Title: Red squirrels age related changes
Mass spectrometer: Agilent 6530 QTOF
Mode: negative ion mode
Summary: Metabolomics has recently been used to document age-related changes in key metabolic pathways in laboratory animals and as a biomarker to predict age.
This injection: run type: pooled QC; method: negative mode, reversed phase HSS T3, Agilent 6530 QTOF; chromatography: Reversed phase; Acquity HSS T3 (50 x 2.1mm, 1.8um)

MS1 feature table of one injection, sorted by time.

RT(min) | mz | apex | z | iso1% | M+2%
27.97 | 917.649 | 1.7e3 | 1 | 67 | 53
27.97 | 207.924 | 1.5e3 | - | - | -
27.97 | 138.895 | 1.5e3 | - | - | -
27.97 | 985.637 | 1.3e3 | 1 | 53 | 46
27.97 | 231.931 | 1.3e3 | - | - | -
27.97 | 182.900 | 1.3e3 | - | - | -
27.97 | 184.906 | 1.3e3 | - | - | -
27.98 | 159.947 | 1.5e3 | - | - | -
27.99 | 164.921 | 1.6e3 | - | - | -
27.99 | 203.972 | 1.3e3 | - | - | -
28.03 | 201.887 | 1.8e3 | - | - | -
28.12 | 242.943 | 1.5e3 | - | - | -
28.15 | 259.873 | 1.3e3 | - | - | -
28.17 | 184.910 | 1.5e3 | - | - | -
28.20 | 754.566 | 4.1e3 | 1 | 66 | 27
28.20 | 658.591 | 1.6e3 | 1 | 51 | 55
28.20 | 668.624 | 1.3e3 | 1 | 57 | -
28.21 | 668.618 | 1.4e3 | 1 | 50 | -
28.24 | 259.871 | 1.3e3 | - | - | -
28.25 | 174.882 | 1.5e3 | - | - | -
28.26 | 164.924 | 2.1e3 | - | - | -
28.26 | 201.885 | 1.5e3 | - | - | -
28.31 | 242.945 | 1.4e3 | - | - | -
28.33 | 704.617 | 1.3e3 | 1 | 55 | -
28.33 | 712.647 | 2.4e3 | 1 | 50 | 20
28.35 | 702.618 | 3.0e3 | 1 | 55 | -
28.38 | 230.869 | 2.5e3 | - | - | -
28.42 | 138.894 | 1.3e3 | - | - | -
28.43 | 242.943 | 1.6e3 | - | - | -
28.48 | 670.592 | 7.4e3 | 1 | 50 | 45
28.49 | 680.620 | 5.8e3 | 1 | 50 | 16
28.58 | 888.657 | 1.3e3 | - | - | -
28.59 | 198.931 | 2.3e3 | - | - | -
28.63 | 201.886 | 1.4e3 | - | - | -
28.63 | 174.880 | 1.3e3 | - | - | -
28.70 | 132.939 | 4.5e3 | - | - | -
28.70 | 259.872 | 1.2e3 | - | - | -
28.79 | 184.910 | 1.4e3 | - | - | -
28.80 | 811.533 | 2.2e3 | 1 | 33 | -
28.84 | 810.530 | 4.3e3 | - | - | -
28.87 | 201.885 | 1.3e3 | - | - | -
28.89 | 102.955 | 2.4e3 | - | - | -
28.89 | 138.893 | 1.5e3 | - | - | -
28.96 | 164.922 | 1.7e3 | - | - | -
28.99 | 786.530 | 2.0e3 | 1 | 55 | -
29.05 | 102.945 | 2.4e3 | - | - | -
29.05 | 201.880 | 1.3e3 | - | - | -
29.19 | 938.685 | 1.5e3 | - | - | -
29.21 | 102.945 | 2.7e3 | - | - | -
29.22 | 138.894 | 1.5e3 | - | - | -
29.22 | 207.923 | 1.3e3 | - | - | -
29.23 | 230.873 | 1.9e3 | - | - | -
29.24 | 768.581 | 1.7e3 | 1 | 59 | -
29.25 | 259.872 | 1.3e3 | - | - | -
29.30 | 201.886 | 1.3e3 | - | - | -
29.34 | 914.684 | 2.1e3 | 1 | 63 | 23
29.34 | 915.684 | 1.3e3 | 1 | 38 | -
29.34 | 967.004 | 1.4e3 | 1 | 23 | -
29.35 | 102.946 | 2.5e3 | - | - | -
29.35 | 159.947 | 1.3e3 | - | - | -
29.42 | 201.885 | 1.4e3 | - | - | -
29.44 | 102.944 | 2.6e3 | - | - | -
29.50 | 102.947 | 2.5e3 | - | - | -
29.58 | 138.895 | 1.2e3 | - | - | -
29.59 | 694.636 | 7.9e3 | 1 | 51 | -
29.59 | 174.883 | 1.4e3 | - | - | -
29.60 | 132.869 | 1.8e3 | - | - | -
29.65 | 174.881 | 1.4e3 | - | - | -
29.77 | 102.946 | 2.6e3 | - | - | -
29.85 | 205.842 | 1.8e3 | - | - | -
29.87 | 967.005 | 1.4e3 | - | - | -
